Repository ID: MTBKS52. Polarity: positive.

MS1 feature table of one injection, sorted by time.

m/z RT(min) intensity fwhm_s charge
469.910 0.72 1.1e1 3 -
186.963 0.72 9.1e0 4 -
985.823 0.72 8.1e0 3 -
327.904 0.73 4.1e1 4 -
172.071 0.73 2.7e1 4 -
472.838 0.73 2.0e1 3 -
898.789 0.73 1.6e1 3 -
151.954 0.73 1.3e1 5 -
149.957 0.74 2.8e1 4 -
153.039 0.74 2.6e1 5 -
711.776 0.74 1.7e1 3 -
1179.410 0.79 3.5e1 2 -
898.498 0.80 3.3e1 2 -
608.781 0.85 3.5e1 4 -
510.808 0.85 2.8e1 4 -
249.039 0.90 3.9e1 4 -
517.002 0.90 2.1e1 3 -
477.169 0.93 2.2e1 3 -
120.069 0.93 2.1e1 5 -
204.094 0.94 3.2e1 4 -
1080.269 0.95 3.4e1 4 -
577.116 0.95 3.0e1 3 -
112.054 0.95 2.6e1 3 -
134.048 0.96 4.1e1 8 -
531.070 0.96 2.9e1 6 -
351.081 0.96 1.9e1 4 -
499.126 0.96 3.1e1 3 -
805.168 0.97 2.4e1 4 -
912.030 0.97 1.6e1 3 -
210.946 0.98 3.8e1 5 -
519.013 0.98 3.1e1 3 -
860.136 0.98 2.2e1 6 -
500.115 0.99 1.1e1 5 -
230.993 1.00 2.1e1 5 -
652.949 1.01 1.3e1 6 -
212.849 1.01 1.2e1 4 -
363.013 1.01 2.0e1 7 -
565.065 1.01 1.7e1 4 -
378.022 1.02 9.1e0 5 -
222.945 1.03 1.8e1 4 -
